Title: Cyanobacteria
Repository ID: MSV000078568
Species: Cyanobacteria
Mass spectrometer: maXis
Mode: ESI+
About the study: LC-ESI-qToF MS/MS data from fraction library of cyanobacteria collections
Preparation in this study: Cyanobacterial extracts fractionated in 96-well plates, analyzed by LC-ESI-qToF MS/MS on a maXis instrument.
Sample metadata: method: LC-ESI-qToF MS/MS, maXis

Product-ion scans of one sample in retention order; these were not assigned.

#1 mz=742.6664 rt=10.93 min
M/Z | Height
:--- | :---
226.952 | 17
371.158 | 12
561.248 | 47
562.251 | 24
589.247 | 25
621.272 | 100
622.273 | 44
627.254 | 10
643.295 | 12
673.306 | 17
681.364 | 25
682.377 | 23
740.376 | 20
740.516 | 13

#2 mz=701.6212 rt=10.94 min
M/Z | Height
:--- | :---
226.951 | 25
430.912 | 36
509.195 | 42
541.218 | 46
542.221 | 18
556.242 | 35
557.243 | 16
566.895 | 16
599.263 | 33
600.265 | 16
655.291 | 18
656.297 | 100
657.305 | 89
658.306 | 44

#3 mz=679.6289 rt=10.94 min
M/Z | Height
:--- | :---
473.231 | 8
503.244 | 11
504.247 | 8
549.286 | 26
559.270 | 100
560.273 | 28
561.279 | 13
577.281 | 19
587.263 | 14
588.268 | 8
593.274 | 12
594.278 | 10
633.308 | 17
634.307 | 10

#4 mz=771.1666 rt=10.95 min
M/Z | Height
:--- | :---
158.963 | 35
226.949 | 100
362.925 | 21
376.228 | 11
430.911 | 31
498.900 | 39
566.888 | 26
634.879 | 11
696.849 | 11
701.329 | 26
702.332 | 22
768.497 | 13
768.539 | 12
769.528 | 14

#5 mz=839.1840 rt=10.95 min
M/Z | Height
:--- | :---
224.162 | 21
226.952 | 100
294.941 | 14
362.926 | 26
430.913 | 46
498.894 | 15
566.892 | 57
567.900 | 18
607.748 | 13
618.372 | 20
619.291 | 16
634.882 | 19
702.867 | 27
837.574 | 14

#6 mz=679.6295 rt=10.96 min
M/Z | Height
:--- | :---
503.245 | 9
504.244 | 10
531.242 | 16
549.287 | 31
550.293 | 9
559.271 | 100
560.272 | 37
561.281 | 10
577.282 | 18
578.280 | 15
587.264 | 11
588.266 | 13
593.275 | 19
633.309 | 24

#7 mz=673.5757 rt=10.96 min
M/Z | Height
:--- | :---
510.195 | 7
527.209 | 10
575.261 | 8
593.230 | 27
594.231 | 17
595.235 | 16
599.266 | 8
621.224 | 13
622.230 | 13
623.232 | 7
642.285 | 7
643.285 | 9
653.252 | 11
671.265 | 100

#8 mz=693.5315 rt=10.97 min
M/Z | Height
:--- | :---
311.292 | 39
476.251 | 47
535.224 | 53
598.257 | 73
599.261 | 41
607.228 | 30
625.251 | 31
633.228 | 100
635.283 | 35
639.259 | 43
658.265 | 31
675.236 | 37
690.776 | 28
691.466 | 50

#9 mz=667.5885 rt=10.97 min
M/Z | Height
:--- | :---
226.951 | 14
430.913 | 12
533.173 | 16
537.211 | 18
560.279 | 11
565.201 | 10
583.247 | 11
593.232 | 100
594.236 | 19
621.226 | 46
622.226 | 13
635.288 | 11
653.253 | 33
665.334 | 13

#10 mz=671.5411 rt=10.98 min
M/Z | Height
:--- | :---
493.178 | 23
537.207 | 21
575.265 | 16
583.249 | 21
593.232 | 100
594.235 | 56
595.229 | 57
596.231 | 20
621.225 | 55
622.230 | 22
623.224 | 17
653.255 | 50
654.257 | 27
655.256 | 22

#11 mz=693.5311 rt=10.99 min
M/Z | Height
:--- | :---
498.202 | 35
529.229 | 29
539.207 | 56
575.269 | 56
576.273 | 32
581.256 | 39
598.253 | 87
633.220 | 100
634.216 | 58
635.225 | 31
635.285 | 45
636.289 | 32
657.270 | 44
690.793 | 50

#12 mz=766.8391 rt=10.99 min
M/Z | Height
:--- | :---
158.965 | 19
226.953 | 27
362.931 | 13
430.914 | 23
452.275 | 88
453.279 | 20
454.283 | 16
498.899 | 15
512.295 | 100
513.298 | 25
695.235 | 30
696.242 | 35
701.335 | 18
702.337 | 30

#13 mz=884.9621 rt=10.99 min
M/Z | Height
:--- | :---
158.963 | 11
224.163 | 11
226.956 | 15
260.127 | 11
278.135 | 18
282.171 | 13
355.277 | 12
392.203 | 19
591.252 | 12
616.391 | 25
632.391 | 100
633.394 | 39
634.398 | 22
881.587 | 11

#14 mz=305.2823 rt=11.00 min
M/Z | Height
:--- | :---
115.078 | 100
212.225 | 61
235.126 | 68
247.129 | 66
303.100 | 58
303.138 | 77

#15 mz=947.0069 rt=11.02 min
M/Z | Height
:--- | :---
200.950 | 6
226.948 | 11
246.106 | 8
250.103 | 7
264.114 | 9
264.150 | 7
362.924 | 6
377.200 | 5
395.250 | 12
505.284 | 6
618.373 | 100
619.376 | 42
620.376 | 12
621.383 | 7

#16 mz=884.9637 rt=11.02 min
M/Z | Height
:--- | :---
224.156 | 11
226.948 | 27
355.267 | 12
362.924 | 11
377.206 | 15
392.207 | 11
395.244 | 20
491.294 | 21
522.598 | 10
616.392 | 45
617.398 | 27
632.387 | 100
633.392 | 52
882.568 | 11

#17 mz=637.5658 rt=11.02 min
M/Z | Height
:--- | :---
158.962 | 36
186.131 | 19
226.950 | 62
362.928 | 48
430.911 | 35
559.265 | 36
561.280 | 49
562.290 | 31
563.294 | 19
587.266 | 37
619.305 | 38
634.407 | 26
634.452 | 33
635.322 | 100

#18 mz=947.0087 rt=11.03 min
M/Z | Height
:--- | :---
226.951 | 18
264.159 | 9
265.125 | 6
378.186 | 6
395.248 | 15
430.921 | 8
494.566 | 7
495.575 | 5
522.594 | 11
559.262 | 6
618.373 | 100
619.372 | 23
620.378 | 10
905.272 | 5

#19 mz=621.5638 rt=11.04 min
M/Z | Height
:--- | :---
352.898 | 20
366.188 | 16
461.238 | 23
473.228 | 23
494.149 | 17
506.220 | 17
559.268 | 16
561.285 | 100
562.291 | 41
587.266 | 23
594.266 | 16
619.292 | 63
619.359 | 16
619.438 | 27

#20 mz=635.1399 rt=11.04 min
M/Z | Height
:--- | :---
158.965 | 36
226.948 | 100
239.084 | 32
362.927 | 64
430.913 | 32
431.920 | 25
498.896 | 21
559.274 | 40
561.289 | 22
563.303 | 22
568.406 | 19
578.294 | 28
633.419 | 55
633.458 | 37

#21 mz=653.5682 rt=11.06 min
M/Z | Height
:--- | :---
226.949 | 17
503.243 | 18
504.249 | 25
559.268 | 46
560.271 | 19
575.262 | 16
593.275 | 84
594.274 | 19
614.281 | 39
619.292 | 21
633.303 | 17
635.288 | 30
644.296 | 33
651.315 | 100

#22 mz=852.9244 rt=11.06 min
M/Z | Height
:--- | :---
210.149 | 58
224.163 | 16
226.949 | 24
250.102 | 10
363.201 | 15
602.379 | 100
603.379 | 43
604.384 | 24
618.386 | 11
620.384 | 20
632.391 | 23
693.228 | 10
718.318 | 11
832.612 | 15

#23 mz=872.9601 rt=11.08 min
M/Z | Height
:--- | :---
210.150 | 9
224.164 | 20
226.948 | 7
355.261 | 8
377.229 | 15
491.297 | 46
492.299 | 19
604.381 | 9
618.377 | 100
619.378 | 47
620.385 | 7
731.481 | 31
732.485 | 12
870.583 | 22

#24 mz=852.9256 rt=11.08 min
M/Z | Height
:--- | :---
210.146 | 8
224.161 | 18
225.166 | 8
248.124 | 13
337.230 | 5
362.193 | 20
489.290 | 8
490.294 | 7
602.378 | 100
603.381 | 37
604.375 | 10
618.372 | 6
632.391 | 9
832.606 | 7

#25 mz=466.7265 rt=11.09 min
M/Z | Height
:--- | :---
158.960 | 60
175.014 | 54
214.159 | 47
226.951 | 100
242.281 | 59
252.873 | 58
259.123 | 46
283.330 | 51
331.867 | 68
338.233 | 46
403.065 | 52
429.314 | 62
451.367 | 50
464.281 | 53

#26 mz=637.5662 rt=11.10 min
M/Z | Height
:--- | :---
158.964 | 76
226.951 | 99
362.926 | 71
363.927 | 31
430.913 | 100
460.222 | 23
559.271 | 30
560.274 | 25
561.290 | 23
563.271 | 39
578.292 | 24
579.292 | 25
634.466 | 22
635.317 | 47

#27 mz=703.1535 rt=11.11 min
M/Z | Height
:--- | :---
158.963 | 44
226.949 | 73
362.927 | 24
430.912 | 55
498.894 | 16
509.199 | 14
510.195 | 13
557.237 | 22
566.892 | 21
656.302 | 20
657.303 | 13
658.303 | 13
701.331 | 100
701.533 | 13

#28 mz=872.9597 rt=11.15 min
M/Z | Height
:--- | :---
224.165 | 8
226.952 | 16
362.935 | 9
377.229 | 9
378.189 | 6
491.296 | 17
492.303 | 9
604.388 | 7
616.356 | 8
618.373 | 100
619.377 | 28
620.379 | 7
731.484 | 12
870.578 | 22

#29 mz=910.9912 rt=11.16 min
M/Z | Height
:--- | :---
224.162 | 6
226.950 | 14
260.123 | 7
264.158 | 5
282.166 | 7
392.205 | 7
395.251 | 7
430.913 | 6
520.306 | 5
590.407 | 4
604.354 | 9
632.387 | 100
633.389 | 26
634.396 | 10

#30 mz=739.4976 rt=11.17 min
M/Z | Height
:--- | :---
226.948 | 18
488.208 | 12
502.234 | 10
512.293 | 13
547.269 | 13
569.306 | 9
576.269 | 21
577.278 | 10
591.276 | 11
635.286 | 18
636.288 | 10
721.176 | 17
735.495 | 13
737.194 | 100

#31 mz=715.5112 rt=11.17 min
M/Z | Height
:--- | :---
226.951 | 34
430.910 | 27
537.131 | 38
539.123 | 27
564.154 | 32
637.183 | 100
639.180 | 40
640.182 | 40
665.174 | 54
667.180 | 48
668.185 | 45
697.198 | 75
698.205 | 49
699.207 | 82

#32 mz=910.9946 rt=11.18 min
M/Z | Height
:--- | :---
224.165 | 7
226.947 | 11
278.135 | 8
282.166 | 6
392.201 | 9
430.912 | 6
439.286 | 5
490.282 | 6
505.286 | 5
604.350 | 10
632.388 | 100
633.390 | 31
634.386 | 11
908.592 | 8

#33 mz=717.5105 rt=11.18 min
M/Z | Height
:--- | :---
226.955 | 31
551.131 | 22
566.112 | 32
637.177 | 49
638.186 | 53
639.174 | 48
640.186 | 22
667.174 | 52
697.204 | 40
698.205 | 36
699.201 | 69
700.199 | 44
701.193 | 22
715.210 | 100

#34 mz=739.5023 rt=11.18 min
M/Z | Height
:--- | :---
226.947 | 30
501.238 | 18
520.268 | 18
534.204 | 16
547.235 | 34
548.242 | 19
575.267 | 21
576.263 | 24
635.288 | 29
636.283 | 25
678.197 | 18
679.177 | 24
737.194 | 100
737.597 | 18

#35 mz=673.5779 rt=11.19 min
M/Z | Height
:--- | :---
227.955 | 20
519.190 | 22
542.231 | 24
586.240 | 20
593.229 | 66
595.233 | 21
599.255 | 26
621.229 | 35
642.273 | 21
643.287 | 37
653.253 | 61
654.256 | 25
670.468 | 64
671.260 | 100

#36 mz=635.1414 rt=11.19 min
M/Z | Height
:--- | :---
158.962 | 34
226.950 | 100
239.084 | 15
249.752 | 15
294.938 | 15
362.927 | 100
430.911 | 51
474.234 | 14
498.897 | 19
559.267 | 16
561.284 | 30
562.287 | 14
619.288 | 17
633.432 | 27

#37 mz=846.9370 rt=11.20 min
M/Z | Height
:--- | :---
224.162 | 6
226.950 | 10
246.106 | 9
264.119 | 5
282.166 | 7
378.191 | 14
395.253 | 5
505.286 | 5
506.291 | 6
602.372 | 13
618.372 | 100
619.376 | 50
620.378 | 12
844.574 | 6

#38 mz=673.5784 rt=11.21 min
M/Z | Height
:--- | :---
242.929 | 26
509.189 | 39
510.192 | 35
593.227 | 52
622.224 | 27
642.287 | 35
653.252 | 41
655.252 | 26
669.467 | 38
669.971 | 48
670.470 | 44
670.972 | 34
671.267 | 100
671.973 | 31

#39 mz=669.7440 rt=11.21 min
M/Z | Height
:--- | :---
158.964 | 46
226.952 | 100
362.925 | 43
498.902 | 37
534.765 | 33
593.231 | 54
593.272 | 81
621.220 | 36
635.283 | 55
653.253 | 51
654.257 | 44
655.249 | 31
667.315 | 100
667.447 | 31

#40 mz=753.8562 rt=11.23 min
M/Z | Height
:--- | :---
158.963 | 7
226.945 | 18
276.185 | 8
430.911 | 9
608.436 | 9
626.439 | 100
627.440 | 54
628.447 | 14
636.480 | 6
641.284 | 6
653.299 | 7
709.379 | 9
710.376 | 8
750.533 | 9

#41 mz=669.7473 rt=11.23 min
M/Z | Height
:--- | :---
226.952 | 50
362.925 | 21
430.915 | 46
533.257 | 21
575.278 | 24
593.229 | 63
593.274 | 30
594.260 | 29
635.282 | 25
643.301 | 33
653.254 | 45
654.253 | 28
667.315 | 100
667.383 | 21

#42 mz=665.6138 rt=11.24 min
M/Z | Height
:--- | :---
158.962 | 44
226.948 | 80
362.926 | 44
370.803 | 27
430.911 | 76
503.243 | 43
514.386 | 29
531.132 | 27
559.269 | 75
593.271 | 100
594.270 | 31
619.295 | 42
620.293 | 26
662.493 | 31

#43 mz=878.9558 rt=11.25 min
M/Z | Height
:--- | :---
210.147 | 4
224.162 | 6
226.951 | 9
248.126 | 8
362.192 | 6
437.259 | 6
489.294 | 11
602.377 | 100
603.379 | 45
604.381 | 11
620.396 | 6
874.610 | 16
875.607 | 22
876.620 | 11

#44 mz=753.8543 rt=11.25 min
M/Z | Height
:--- | :---
158.961 | 19
167.053 | 11
226.947 | 35
373.240 | 11
404.919 | 10
430.920 | 10
560.777 | 11
574.253 | 11
626.438 | 100
626.501 | 16
627.440 | 30
628.448 | 22
709.386 | 19
751.511 | 17

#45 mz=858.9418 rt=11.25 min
M/Z | Height
:--- | :---
210.146 | 9
224.161 | 9
225.171 | 10
226.954 | 20
250.101 | 8
430.910 | 9
465.288 | 27
466.281 | 8
592.372 | 9
604.357 | 100
605.361 | 38
606.362 | 17
632.390 | 45
633.398 | 26

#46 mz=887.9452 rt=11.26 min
M/Z | Height
:--- | :---
158.960 | 32
226.951 | 72
491.296 | 100
492.299 | 36
549.245 | 40
591.262 | 62
604.381 | 78
605.332 | 32
609.275 | 37
616.394 | 33
632.386 | 61
633.388 | 53
731.486 | 57
733.494 | 33

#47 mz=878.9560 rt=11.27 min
M/Z | Height
:--- | :---
226.948 | 11
248.122 | 6
362.192 | 12
489.293 | 8
602.377 | 100
603.380 | 26
604.381 | 10
619.373 | 8
620.379 | 14
621.380 | 7
632.372 | 6
874.600 | 14
875.610 | 13
876.611 | 12

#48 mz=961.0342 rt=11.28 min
M/Z | Height
:--- | :---
158.961 | 11
210.008 | 7
226.946 | 10
250.098 | 8
392.201 | 10
395.249 | 9
519.304 | 13
524.602 | 10
614.385 | 8
632.385 | 100
633.389 | 54
634.394 | 22
679.813 | 8
879.381 | 8

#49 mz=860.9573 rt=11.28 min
M/Z | Height
:--- | :---
210.145 | 33
224.164 | 17
226.954 | 21
351.208 | 16
465.278 | 43
592.376 | 14
604.354 | 100
605.355 | 53
606.357 | 19
632.385 | 36
633.392 | 16
705.461 | 19
857.629 | 21
858.587 | 61

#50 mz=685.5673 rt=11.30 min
M/Z | Height
:--- | :---
226.952 | 32
527.202 | 32
539.199 | 28
549.216 | 31
593.233 | 88
594.233 | 52
595.231 | 100
596.241 | 33
621.224 | 73
642.270 | 36
643.289 | 30
667.271 | 57
682.328 | 49
683.426 | 35

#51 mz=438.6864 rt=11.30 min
M/Z | Height
:--- | :---
122.092 | 78
158.960 | 61
214.248 | 66
226.947 | 68
243.282 | 73
357.151 | 59
370.974 | 61
371.162 | 100
372.171 | 92
397.322 | 59
436.482 | 56

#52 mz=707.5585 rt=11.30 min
M/Z | Height
:--- | :---
158.960 | 57
226.948 | 100
362.923 | 42
371.155 | 61
432.146 | 64
499.204 | 51
521.221 | 42
575.270 | 42
588.190 | 43
598.251 | 50
599.250 | 53
634.223 | 46
670.466 | 51
672.926 | 43

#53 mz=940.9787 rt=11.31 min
M/Z | Height
:--- | :---
226.951 | 13
362.922 | 17
395.248 | 6
430.921 | 6
488.279 | 6
618.374 | 100
619.379 | 35
620.368 | 9
634.873 | 6
635.417 | 6
659.283 | 9
872.599 | 56
873.601 | 30
874.605 | 6

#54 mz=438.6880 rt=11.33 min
M/Z | Height
:--- | :---
121.039 | 33
127.154 | 56
171.003 | 33
184.887 | 33
214.249 | 40
241.265 | 33
242.281 | 61
277.708 | 34
304.137 | 40
335.258 | 46
369.235 | 43
371.159 | 100
372.153 | 67
390.875 | 35

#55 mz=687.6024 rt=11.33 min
M/Z | Height
:--- | :---
226.948 | 52
491.202 | 30
527.207 | 49
542.229 | 44
559.271 | 42
593.233 | 56
642.277 | 31
643.287 | 52
644.290 | 34
657.297 | 37
684.624 | 30
685.275 | 87
685.374 | 40
685.440 | 100

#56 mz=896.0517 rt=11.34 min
M/Z | Height
:--- | :---
152.064 | 14
158.961 | 14
198.148 | 14
210.147 | 100
224.163 | 66
225.165 | 31
226.949 | 23
373.233 | 15
387.247 | 28
596.391 | 82
596.456 | 12
597.389 | 52
598.405 | 14
602.376 | 12

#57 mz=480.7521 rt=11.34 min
M/Z | Height
:--- | :---
186.881 | 69
242.286 | 77
257.265 | 90
270.321 | 70
282.317 | 72
309.049 | 67
311.337 | 64
335.119 | 66
337.031 | 100
364.324 | 62
441.336 | 79
441.382 | 79
442.317 | 85
478.285 | 92

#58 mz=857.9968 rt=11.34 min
M/Z | Height
:--- | :---
225.163 | 34
226.953 | 53
246.145 | 54
362.265 | 46
430.918 | 37
476.330 | 55
602.380 | 65
603.437 | 45
604.357 | 100
605.367 | 64
632.384 | 72
719.850 | 33
854.588 | 39
855.599 | 41

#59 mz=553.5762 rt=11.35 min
M/Z | Height
:--- | :---
197.149 | 7
287.222 | 7
373.011 | 7
441.331 | 14
492.673 | 10
497.405 | 100
498.408 | 40
499.418 | 9
508.682 | 8
551.201 | 11
551.496 | 15
551.738 | 12
551.775 | 24
551.972 | 8

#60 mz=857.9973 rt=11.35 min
M/Z | Height
:--- | :---
159.003 | 34
210.197 | 34
224.220 | 70
227.016 | 51
268.219 | 50
362.357 | 43
363.019 | 34
476.458 | 55
603.535 | 57
604.515 | 100
632.552 | 69
854.797 | 67
854.817 | 45
855.807 | 43

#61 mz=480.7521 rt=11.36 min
M/Z | Height
:--- | :---
149.170 | 62
159.003 | 68
184.941 | 78
338.090 | 78
343.221 | 74
364.416 | 100
365.405 | 63
400.395 | 52
441.428 | 42
443.451 | 63
447.041 | 57
454.095 | 66

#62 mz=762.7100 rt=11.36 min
M/Z | Height
:--- | :---
462.357 | 10
549.423 | 14
559.415 | 100
560.418 | 28
561.425 | 16
587.414 | 27
602.477 | 14
603.472 | 10
619.452 | 86
620.455 | 46
630.501 | 20
631.515 | 15
703.555 | 37
704.552 | 18

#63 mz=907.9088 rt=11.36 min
M/Z | Height
:--- | :---
224.218 | 25
227.008 | 100
295.012 | 13
494.695 | 21
537.365 | 25
587.424 | 16
623.630 | 13
631.417 | 24
632.552 | 23
703.044 | 25
889.741 | 25
890.755 | 14
904.760 | 13
905.776 | 17

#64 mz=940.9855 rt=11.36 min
M/Z | Height
:--- | :---
227.008 | 45
431.021 | 16
491.425 | 12
618.532 | 100
619.542 | 37
620.544 | 24
634.564 | 13
872.823 | 45
874.842 | 16
936.881 | 15
937.779 | 14
937.880 | 14
938.820 | 15
938.860 | 18

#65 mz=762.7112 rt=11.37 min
M/Z | Height
:--- | :---
460.354 | 10
473.363 | 12
549.428 | 24
559.416 | 44
560.423 | 36
587.419 | 15
588.416 | 17
589.415 | 13
619.451 | 100
620.457 | 43
630.505 | 17
631.511 | 20
703.557 | 23
704.559 | 17

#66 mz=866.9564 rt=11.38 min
M/Z | Height
:--- | :---
224.221 | 6
227.011 | 4
246.171 | 3
262.205 | 6
268.222 | 3
376.305 | 4
378.286 | 4
395.354 | 4
490.416 | 3
491.398 | 8
616.555 | 18
617.558 | 8
618.534 | 100
619.541 | 5

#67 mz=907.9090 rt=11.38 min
M/Z | Height
:--- | :---
224.224 | 35
227.008 | 100
431.024 | 21
537.361 | 39
555.392 | 19
567.043 | 18
581.375 | 17
587.407 | 14
631.418 | 30
632.419 | 20
632.538 | 24
635.038 | 27
652.518 | 14
889.752 | 41

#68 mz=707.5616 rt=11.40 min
M/Z | Height
:--- | :---
371.159 | 28
539.210 | 29
554.267 | 28
559.269 | 25
576.271 | 29
586.267 | 30
598.249 | 48
603.254 | 31
633.224 | 100
634.226 | 49
635.231 | 30
671.284 | 59
689.249 | 29
705.484 | 36

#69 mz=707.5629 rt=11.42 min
M/Z | Height
:--- | :---
538.199 | 20
548.278 | 20
575.262 | 17
576.271 | 25
598.256 | 23
625.245 | 20
627.298 | 20
633.226 | 100
634.229 | 26
635.223 | 27
649.299 | 19
662.227 | 17
689.252 | 22
705.475 | 17

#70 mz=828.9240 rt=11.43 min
M/Z | Height
:--- | :---
158.962 | 3
224.163 | 7
248.124 | 10
249.121 | 2
262.143 | 3
362.193 | 13
363.194 | 5
489.293 | 15
490.298 | 5
602.379 | 100
603.381 | 36
604.383 | 10
620.390 | 8

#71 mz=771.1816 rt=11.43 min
M/Z | Height
:--- | :---
158.964 | 20
226.950 | 100
362.924 | 22
430.915 | 45
498.903 | 43
514.313 | 14
566.885 | 20
619.309 | 13
634.883 | 12
707.260 | 35
708.265 | 13
729.232 | 14
729.271 | 12
769.541 | 23

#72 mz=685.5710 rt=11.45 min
M/Z | Height
:--- | :---
494.179 | 7
542.229 | 7
593.231 | 100
594.234 | 38
595.234 | 31
596.233 | 7
621.228 | 39
622.231 | 15
623.225 | 17
667.270 | 53
668.268 | 24
669.267 | 22
670.270 | 7
683.432 | 8

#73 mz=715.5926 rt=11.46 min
M/Z | Height
:--- | :---
158.969 | 100
226.956 | 52
430.907 | 43
527.212 | 43
536.192 | 48
592.268 | 47
609.217 | 85
613.273 | 63
628.280 | 53
631.281 | 41
642.265 | 42
689.230 | 40
711.246 | 41
713.339 | 44

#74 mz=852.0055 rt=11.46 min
M/Z | Height
:--- | :---
210.148 | 32
224.163 | 100
225.166 | 17
226.141 | 10
226.949 | 23
340.216 | 11
357.238 | 9
467.305 | 9
580.398 | 39
581.398 | 9
596.370 | 8
618.368 | 13
667.253 | 9
849.234 | 12

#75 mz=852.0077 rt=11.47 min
M/Z | Height
:--- | :---
159.001 | 19
210.200 | 55
211.208 | 13
224.221 | 100
225.228 | 27
226.198 | 11
227.008 | 30
357.331 | 11
363.017 | 17
580.543 | 56
581.556 | 12
603.533 | 13
664.484 | 19
849.687 | 16

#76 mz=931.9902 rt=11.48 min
M/Z | Height
:--- | :---
224.222 | 15
227.010 | 16
260.184 | 15
392.314 | 15
395.354 | 16
422.425 | 12
431.020 | 16
519.432 | 15
537.371 | 13
593.432 | 16
607.413 | 13
632.553 | 100
633.562 | 19
653.462 | 23

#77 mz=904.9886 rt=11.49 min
M/Z | Height
:--- | :---
227.065 | 6
248.252 | 7
362.380 | 6
363.381 | 3
489.544 | 9
581.512 | 3
602.687 | 100
603.692 | 29
604.693 | 5
620.711 | 4
631.579 | 3
635.206 | 3
703.225 | 3
771.248 | 3

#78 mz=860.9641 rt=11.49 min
M/Z | Height
:--- | :---
224.279 | 4
260.257 | 7
264.291 | 4
278.277 | 4
374.386 | 4
377.397 | 4
377.434 | 4
392.405 | 11
395.453 | 4
519.567 | 8
618.689 | 6
632.714 | 100
633.719 | 26
634.719 | 8

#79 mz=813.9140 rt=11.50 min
M/Z | Height
:--- | :---
165.209 | 9
184.996 | 10
227.067 | 20
231.250 | 10
272.184 | 9
363.117 | 16
534.534 | 47
534.623 | 11
535.547 | 100
535.618 | 11
536.546 | 62
537.552 | 18
589.673 | 11
600.606 | 9

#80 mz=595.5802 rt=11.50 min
M/Z | Height
:--- | :---
159.041 | 50
227.067 | 100
228.086 | 36
288.995 | 34
295.088 | 54
321.025 | 37
389.068 | 32
431.138 | 33
498.717 | 31
503.504 | 46
549.560 | 49
561.096 | 35
567.582 | 53
593.581 | 38

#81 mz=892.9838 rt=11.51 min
M/Z | Height
:--- | :---
210.251 | 14
224.280 | 12
227.066 | 15
262.279 | 11
376.401 | 16
493.566 | 13
503.568 | 17
596.690 | 15
602.696 | 14
611.636 | 14
616.709 | 100
617.711 | 53
889.038 | 14
890.078 | 14

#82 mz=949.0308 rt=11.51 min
M/Z | Height
:--- | :---
227.070 | 13
264.292 | 11
266.102 | 9
363.111 | 9
378.390 | 13
395.447 | 11
522.884 | 11
534.849 | 9
559.562 | 10
596.253 | 9
618.692 | 100
619.698 | 16
648.698 | 11
945.990 | 10

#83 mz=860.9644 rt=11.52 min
M/Z | Height
:--- | :---
250.231 | 4
260.257 | 8
264.290 | 3
278.280 | 6
378.399 | 3
392.405 | 9
395.456 | 7
490.542 | 3
519.569 | 6
520.577 | 3
632.714 | 100
633.716 | 43
634.723 | 6
635.723 | 4

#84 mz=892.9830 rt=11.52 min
M/Z | Height
:--- | :---
159.042 | 9
227.069 | 9
262.272 | 12
363.122 | 7
376.400 | 11
503.562 | 8
593.566 | 7
602.689 | 14
616.709 | 100
617.714 | 32
618.709 | 11
889.024 | 11
889.088 | 9
890.085 | 13

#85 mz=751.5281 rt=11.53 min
M/Z | Height
:--- | :---
159.044 | 75
227.068 | 75
485.485 | 73
501.486 | 49
519.458 | 47
560.568 | 46
575.559 | 82
577.578 | 93
619.574 | 51
633.596 | 68
649.629 | 99
710.737 | 100
711.739 | 78
748.244 | 74

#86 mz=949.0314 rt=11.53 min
M/Z | Height
:--- | :---
159.042 | 12
201.054 | 12
217.044 | 11
227.066 | 24
363.384 | 10
365.430 | 10
379.387 | 12
491.542 | 13
618.690 | 100
619.686 | 33
620.693 | 20
624.575 | 11
944.999 | 13
946.004 | 11

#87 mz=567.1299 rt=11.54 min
M/Z | Height
:--- | :---
159.046 | 30
227.068 | 82
266.097 | 7
295.093 | 24
363.113 | 100
364.117 | 8
365.125 | 10
431.133 | 82
432.136 | 11
499.159 | 8
563.590 | 7
564.594 | 28
564.893 | 13
565.604 | 14

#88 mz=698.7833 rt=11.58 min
M/Z | Height
:--- | :---
152.057 | 10
159.045 | 16
227.068 | 100
326.312 | 11
431.137 | 60
432.138 | 14
499.160 | 31
567.181 | 22
568.191 | 13
657.638 | 12
669.803 | 12
670.304 | 14
695.702 | 14
696.604 | 11

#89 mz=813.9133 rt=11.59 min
M/Z | Height
:--- | :---
159.042 | 15
227.069 | 10
276.791 | 7
447.443 | 9
454.760 | 7
462.482 | 7
518.548 | 8
534.540 | 52
535.546 | 100
536.549 | 50
537.548 | 8
635.655 | 7
690.851 | 8
695.691 | 13

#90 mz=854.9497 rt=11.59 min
M/Z | Height
:--- | :---
224.279 | 8
227.067 | 13
248.251 | 5
362.381 | 12
363.118 | 9
489.554 | 9
581.702 | 6
602.690 | 100
603.692 | 28
604.703 | 5
605.698 | 4
620.709 | 5
632.710 | 12
852.024 | 5

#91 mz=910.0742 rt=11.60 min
M/Z | Height
:--- | :---
210.254 | 32
211.258 | 14
224.280 | 100
225.282 | 15
227.068 | 41
363.111 | 12
387.446 | 13
537.496 | 19
581.516 | 9
610.724 | 32
611.719 | 21
631.581 | 13
632.577 | 18
635.202 | 8
